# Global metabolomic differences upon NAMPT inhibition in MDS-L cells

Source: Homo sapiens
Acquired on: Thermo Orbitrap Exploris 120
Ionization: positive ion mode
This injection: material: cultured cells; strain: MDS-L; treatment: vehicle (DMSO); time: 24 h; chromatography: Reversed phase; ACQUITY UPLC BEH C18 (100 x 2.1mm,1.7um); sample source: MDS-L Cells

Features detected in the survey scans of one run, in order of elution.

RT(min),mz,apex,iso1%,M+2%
0.07,117.530,9.4e4,-,-
0.07,264.873,6.9e4,-,-
0.07,100.932,6.2e4,-,-
0.07,196.994,5.1e4,-,-
0.07,183.982,4.8e4,-,-
0.07,246.862,4.7e4,-,-
0.07,106.022,4.1e4,-,-
0.07,176.950,3.8e4,-,-
0.07,119.014,3.7e4,-,-
0.07,152.477,3.6e4,-,-
0.07,153.993,3.3e4,-,-
0.07,197.985,3.0e4,-,-
0.07,185.092,2.7e4,-,-
0.07,144.982,3.5e5,-,-
0.07,142.959,1.6e5,-,-
0.07,155.975,1.0e5,-,-
0.07,87.504,9.3e4,-,-
0.07,107.518,8.4e4,-,-
0.07,86.506,8.4e4,-,-
0.07,160.970,8.0e4,-,-
0.07,111.530,6.9e4,-,-
0.07,160.964,6.2e4,-,-
0.07,163.984,5.8e4,-,-
0.07,118.029,4.3e4,-,-
0.07,318.792,4.3e4,-,-
0.07,119.517,4.1e4,-,-
0.07,161.483,3.6e4,-,-
0.07,150.996,3.2e4,-,-
0.07,68.495,2.9e4,-,-
0.08,99.011,3.7e5,-,-
0.08,86.006,1.5e5,-,-
0.08,88.004,9.3e4,-,-
0.08,77.001,7.8e4,-,-
0.08,91.009,7.2e4,-,-
0.08,211.941,6.7e4,-,-
0.08,247.943,5.1e4,-,-
0.08,168.999,3.9e4,-,-
0.08,173.165,3.0e4,-,-
0.08,100.014,3.6e5,-,-
0.08,156.991,1.9e5,-,-
0.08,109.522,1.4e5,-,-
0.08,125.536,6.9e4,-,-
0.08,177.980,6.4e4,-,-
0.08,101.020,6.3e4,-,-
0.08,155.991,5.9e4,-,-
0.08,201.991,5.1e4,-,-
0.08,125.530,4.0e4,-,-
0.08,170.985,3.3e4,-,-
0.08,109.524,7.3e4,-,-
0.08,234.957,6.9e4,-,-
0.08,318.908,4.0e4,-,-
0.08,118.943,3.7e4,-,-
0.08,85.065,3.3e4,-,-
0.09,172.956,4.5e5,-,-
0.09,108.015,4.2e4,-,-
0.09,307.900,3.1e4,-,-
0.09,94.012,3.1e4,-,-
0.09,249.593,2.9e4,-,-
0.09,225.987,2.7e4,-,-
0.09,234.947,2.6e4,-,-
0.09,290.913,4.7e4,-,-
0.10,133.975,7.7e4,-,-
0.10,112.029,2.8e4,-,-
0.11,235.960,7.0e4,-,-
0.11,143.070,2.9e4,-,-
0.11,289.889,4.5e4,-,-
0.11,95.086,2.9e4,-,-
0.11,248.901,2.9e4,-,-
0.11,149.023,2.9e4,-,-
0.12,78.999,9.9e4,-,-
0.12,115.050,3.3e4,-,-
0.12,94.546,3.4e4,-,-
0.12,159.006,2.8e4,-,-
0.12,143.959,1.4e5,-,-
0.12,120.027,6.4e4,-,-
0.12,91.508,3.2e4,-,-
0.13,165.983,1.2e5,-,-
0.13,253.216,2.8e4,-,-
0.13,173.081,2.6e4,-,-
0.13,112.520,8.2e4,-,-
0.13,112.021,4.4e4,-,-
0.14,167.977,2.9e4,-,-
0.14,256.264,2.8e4,-,-
0.14,125.060,2.7e4,-,-
0.15,186.987,2.6e4,-,-
0.16,70.013,4.9e5,-,-
0.16,115.964,3.0e5,-,-
0.16,120.027,6.5e4,-,-
0.16,181.996,3.5e4,-,-
0.17,125.986,2.4e5,-,-
0.17,110.009,2.8e4,-,-
0.17,112.520,7.6e4,-,-
0.17,281.248,2.7e4,-,-
0.17,171.100,2.6e4,-,-
0.18,119.029,6.8e4,-,-
0.19,299.079,2.8e4,-,-
0.20,173.081,2.8e4,-,-
0.20,297.242,3.0e4,-,-
0.21,127.075,3.0e4,-,-
0.22,101.012,1.1e5,-,-
